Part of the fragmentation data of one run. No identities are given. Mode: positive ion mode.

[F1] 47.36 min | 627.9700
149.023 [8%] 157.122 [7%] 175.133 [13%] 223.064 [4%] 227.200 [100%] 228.204 [15%] 233.175 [5%] 285.009 [6%] 299.062 [5%] 355.070 [8%]

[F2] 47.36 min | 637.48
149.023 [8%] 157.122 [11%] 175.133 [27%] 233.175 [12%] 239.107 [13%] 250.253 [23%] 264.268 [100%] 265.272 [32%] 278.284 [18%] 279.287 [10%]

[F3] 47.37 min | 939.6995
89.060 [6%] 95.086 [4%] 227.200 [100%] 228.204 [15%] 239.107 [36%] 240.110 [4%] 255.232 [95%] 256.235 [17%]

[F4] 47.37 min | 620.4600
157.122 [5%] 175.133 [12%] 239.107 [100%] 240.110 [18%] 250.253 [8%] 264.268 [36%] 265.273 [7%] 299.061 [5%]

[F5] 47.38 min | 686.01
149.023 [70%] 157.122 [41%] 175.133 [100%] 227.201 [36%] 233.175 [39%] 285.009 [41%] 299.061 [33%] 307.263 [28%] 355.070 [45%] 359.028 [64%]

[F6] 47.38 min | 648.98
199.169 [14%] 227.200 [100%] 228.204 [19%] 255.232 [16%] 264.268 [5%]

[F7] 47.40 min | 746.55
167.034 [45%] 175.133 [53%] 259.206 [28%] 276.232 [100%] 286.274 [44%] 318.242 [36%] 359.028 [41%] 362.232 [36%] 424.280 [32%] 433.232 [29%]

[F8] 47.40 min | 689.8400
149.023 [7%] 157.122 [6%] 171.138 [63%] 175.133 [15%] 227.200 [37%] 233.175 [6%] 255.232 [4%] 283.263 [100%]

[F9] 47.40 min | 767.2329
167.034 [23%] 175.133 [97%] 227.201 [100%] 228.204 [17%] 233.175 [45%] 241.216 [67%] 255.232 [33%] 307.263 [34%] 508.509 [14%] 679.527 [36%]

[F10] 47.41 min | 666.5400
199.169 [21%] 227.200 [100%] 228.204 [20%] 255.232 [23%] 256.235 [5%]

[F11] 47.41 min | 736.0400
157.122 [5%] 171.138 [86%] 172.141 [11%] 175.133 [11%] 227.200 [27%] 283.263 [4%] 309.279 [100%] 310.282 [27%] 328.284 [54%] 329.288 [14%]

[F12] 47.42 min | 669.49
148.025 [14%] 175.133 [11%] 227.200 [6%] 285.009 [16%] 299.061 [11%] 355.070 [18%] 359.028 [13%] 520.300 [19%] 521.304 [8%] 669.491 [100%]

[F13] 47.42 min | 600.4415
175.133 [35%] 233.175 [14%] 239.106 [100%] 250.253 [13%] 255.232 [11%] 264.268 [28%] 307.109 [14%] 363.172 [53%] 364.175 [10%] 419.234 [11%]

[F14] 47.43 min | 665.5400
199.169 [25%] 227.200 [100%] 228.204 [18%] 255.232 [28%] 256.235 [6%]

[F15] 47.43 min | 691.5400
149.023 [5%] 171.138 [67%] 172.141 [8%] 175.133 [10%] 227.200 [33%] 228.204 [5%] 233.175 [4%] 255.232 [4%] 283.263 [100%] 284.266 [20%]

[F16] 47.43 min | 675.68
149.133 [31%] 157.122 [38%] 175.133 [88%] 227.200 [55%] 228.204 [34%] 233.175 [36%] 303.304 [57%] 321.315 [61%] 338.341 [100%] 339.344 [30%]

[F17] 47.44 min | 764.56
167.034 [24%] 175.133 [75%] 184.073 [31%] 227.200 [100%] 233.175 [24%] 238.253 [18%] 241.216 [73%] 255.232 [63%] 307.263 [27%] 342.300 [24%]

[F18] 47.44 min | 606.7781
133.086 [6%] 157.122 [9%] 175.133 [19%] 227.200 [4%] 233.174 [5%] 239.107 [100%] 240.110 [63%] 241.113 [10%]

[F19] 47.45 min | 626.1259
133.086 [5%] 149.023 [15%] 157.122 [11%] 175.133 [23%] 223.063 [5%] 227.201 [100%] 233.175 [10%] 285.010 [7%] 319.166 [6%] 355.070 [8%]

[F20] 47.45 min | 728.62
157.122 [35%] 167.034 [100%] 175.133 [84%] 227.201 [26%] 233.174 [44%] 255.231 [19%] 299.258 [32%] 307.263 [20%] 313.273 [38%] 358.196 [35%]

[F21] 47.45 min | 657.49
149.023 [8%] 157.122 [26%] 175.133 [61%] 227.200 [100%] 228.204 [17%] 233.175 [27%] 307.263 [10%] 576.496 [74%] 577.499 [35%] 578.501 [7%]

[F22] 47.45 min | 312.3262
57.071 [22%] 69.071 [21%] 71.086 [15%] 81.070 [15%] 83.086 [20%] 85.102 [10%] 95.086 [18%] 97.102 [15%] 109.102 [12%] 312.326 [100%]

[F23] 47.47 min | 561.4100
117.091 [100%] 133.086 [14%] 149.023 [20%] 157.122 [38%] 175.133 [63%] 227.200 [56%] 233.174 [21%] 299.061 [20%] 368.144 [14%] 413.266 [39%]

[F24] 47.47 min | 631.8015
157.122 [5%] 175.133 [11%] 227.200 [5%] 233.174 [5%] 250.253 [13%] 264.268 [100%] 278.284 [50%]

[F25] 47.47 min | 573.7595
133.086 [20%] 149.023 [17%] 157.122 [46%] 175.133 [100%] 227.200 [16%] 228.204 [11%] 233.174 [32%] 255.232 [15%] 351.198 [22%] 371.224 [14%]

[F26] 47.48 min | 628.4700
149.023 [7%] 157.122 [5%] 175.133 [13%] 227.201 [100%] 228.204 [16%] 233.175 [5%] 285.010 [7%] 299.061 [5%] 355.070 [9%]

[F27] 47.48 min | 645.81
175.133 [5%] 199.169 [44%] 227.200 [100%] 255.232 [55%] 264.269 [4%]

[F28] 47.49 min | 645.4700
175.133 [5%] 199.169 [42%] 227.201 [100%] 255.232 [53%] 264.268 [5%]

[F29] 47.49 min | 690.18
149.023 [5%] 157.122 [5%] 171.138 [67%] 172.141 [5%] 175.133 [13%] 227.201 [27%] 233.175 [5%] 283.263 [100%] 284.266 [13%]

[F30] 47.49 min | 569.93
133.086 [9%] 149.023 [9%] 157.122 [13%] 175.133 [24%] 227.201 [100%] 228.204 [18%] 233.175 [8%] 422.803 [5%]

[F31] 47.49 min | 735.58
171.138 [84%] 172.141 [11%] 175.133 [6%] 227.200 [11%] 309.279 [100%] 310.282 [26%] 328.284 [32%] 329.288 [7%]

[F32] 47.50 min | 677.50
227.201 [30%] 233.175 [57%] 268.263 [82%] 278.284 [22%] 282.279 [63%] 303.305 [49%] 307.263 [27%] 321.315 [49%] 338.341 [100%] 339.345 [32%]

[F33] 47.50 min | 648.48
175.133 [6%] 199.169 [51%] 200.173 [7%] 227.200 [100%] 228.204 [19%] 255.232 [58%] 256.235 [12%] 264.268 [8%] 278.284 [7%]

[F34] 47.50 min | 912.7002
87.045 [4%] 89.060 [7%] 95.086 [5%] 227.200 [100%] 228.204 [16%] 255.232 [97%] 256.235 [17%]

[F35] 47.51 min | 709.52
171.138 [71%] 172.141 [9%] 175.133 [5%] 227.200 [27%] 228.204 [5%] 283.263 [100%] 284.266 [24%]

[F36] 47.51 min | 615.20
175.133 [16%] 195.084 [13%] 227.200 [31%] 250.253 [13%] 264.268 [100%] 265.272 [14%] 278.284 [50%] 323.269 [8%] 389.160 [15%] 390.166 [10%]

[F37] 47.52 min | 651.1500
175.133 [6%] 227.201 [5%] 250.253 [14%] 264.268 [100%] 265.272 [20%] 278.284 [55%] 279.287 [11%] 518.493 [5%]

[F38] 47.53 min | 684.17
149.023 [38%] 157.122 [38%] 175.133 [100%] 233.175 [39%] 285.009 [39%] 299.062 [29%] 355.070 [44%] 359.028 [64%] 591.359 [24%] 647.423 [25%]

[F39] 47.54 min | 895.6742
87.045 [5%] 89.060 [7%] 95.086 [5%] 113.060 [4%] 117.091 [4%] 227.200 [100%] 228.204 [16%] 255.232 [99%] 256.235 [17%]

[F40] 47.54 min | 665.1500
175.133 [4%] 199.169 [56%] 200.173 [9%] 227.201 [100%] 228.204 [17%] 255.232 [68%] 256.235 [13%]

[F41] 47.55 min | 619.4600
157.122 [11%] 175.133 [23%] 227.200 [44%] 233.174 [8%] 239.106 [100%] 240.110 [14%] 250.253 [9%] 264.268 [42%] 265.272 [16%] 278.284 [9%]

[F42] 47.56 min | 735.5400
171.138 [82%] 172.141 [11%] 175.133 [6%] 227.201 [11%] 309.279 [100%] 310.282 [26%] 328.284 [28%] 329.288 [7%]

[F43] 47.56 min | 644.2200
133.065 [20%] 133.086 [21%] 157.122 [42%] 175.133 [100%] 233.174 [37%] 255.231 [38%] 264.268 [67%] 276.269 [50%] 278.284 [27%] 307.263 [19%]

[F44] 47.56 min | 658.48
157.122 [14%] 175.133 [33%] 227.201 [44%] 228.204 [17%] 233.174 [14%] 264.268 [9%] 307.263 [9%] 576.496 [100%] 577.500 [57%] 578.503 [14%]

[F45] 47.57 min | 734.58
171.138 [81%] 172.141 [10%] 175.133 [6%] 227.200 [8%] 309.279 [100%] 310.282 [24%] 328.284 [20%]

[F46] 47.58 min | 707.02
171.138 [67%] 175.133 [6%] 227.200 [33%] 283.263 [100%] 284.266 [7%]

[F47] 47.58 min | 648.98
175.133 [13%] 199.169 [43%] 227.200 [72%] 228.204 [14%] 250.253 [13%] 255.232 [51%] 256.235 [11%] 264.268 [100%] 278.284 [49%] 312.326 [20%]

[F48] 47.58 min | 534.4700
115.076 [4%] 117.091 [7%] 227.200 [100%] 228.204 [17%] 299.062 [7%] 353.213 [6%] 371.224 [21%] 372.228 [6%] 389.235 [5%]

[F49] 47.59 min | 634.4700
250.253 [11%] 264.268 [100%] 265.272 [21%] 278.284 [39%] 279.287 [9%]

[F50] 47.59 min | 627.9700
149.023 [9%] 157.122 [5%] 175.133 [11%] 227.200 [100%] 228.204 [15%] 233.175 [4%] 285.009 [6%] 299.061 [4%] 355.069 [7%]

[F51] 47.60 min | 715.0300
149.023 [16%] 157.122 [16%] 171.138 [41%] 175.133 [37%] 227.200 [100%] 233.174 [18%] 309.278 [53%] 523.472 [26%] 524.475 [20%] 713.516 [24%]

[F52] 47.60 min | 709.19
171.138 [70%] 172.141 [9%] 175.133 [9%] 227.200 [38%] 228.204 [7%] 283.263 [100%] 284.266 [22%] 299.258 [5%] 313.273 [5%]

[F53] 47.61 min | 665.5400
175.133 [6%] 199.169 [55%] 200.172 [8%] 227.200 [100%] 228.204 [18%] 255.232 [61%] 256.235 [13%] 264.269 [5%] 278.284 [4%] 359.028 [6%]

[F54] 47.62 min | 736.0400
171.138 [84%] 172.141 [11%] 175.133 [7%] 227.200 [11%] 309.279 [100%] 310.282 [25%] 328.284 [22%] 329.288 [5%] 547.472 [4%]

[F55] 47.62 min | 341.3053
57.071 [100%] 69.071 [98%] 71.086 [97%] 81.071 [52%] 83.086 [95%] 85.102 [58%] 95.086 [78%] 97.102 [83%] 109.102 [43%] 111.117 [36%]

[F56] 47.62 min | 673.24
227.200 [100%] 228.204 [18%] 285.009 [11%] 299.061 [9%] 338.341 [11%] 355.070 [13%] 356.070 [14%] 357.068 [11%] 576.496 [36%] 577.500 [15%]

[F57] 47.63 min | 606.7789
133.086 [29%] 157.122 [33%] 175.133 [81%] 227.200 [45%] 228.204 [24%] 233.175 [30%] 239.107 [81%] 240.110 [41%] 312.326 [100%] 591.546 [23%]

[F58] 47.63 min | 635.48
250.253 [9%] 264.268 [100%] 265.272 [22%] 278.284 [30%] 279.287 [7%]

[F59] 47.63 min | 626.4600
149.023 [10%] 157.122 [8%] 175.133 [17%] 227.200 [100%] 233.175 [8%] 285.009 [5%] 312.326 [7%] 313.329 [5%] 355.070 [8%] 626.468 [7%]

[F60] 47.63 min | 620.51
175.133 [5%] 227.200 [100%] 228.204 [17%] 239.107 [12%] 264.268 [6%]

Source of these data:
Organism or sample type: Theonella swinhoei
Mass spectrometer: Q Exactive
Preparation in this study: Sponge extracts analysed by LC-MS on a Q Exactive; extraction phases and collision energy settings varied between runs.
Study: Theonella swinhoei (white chemotype)
Repository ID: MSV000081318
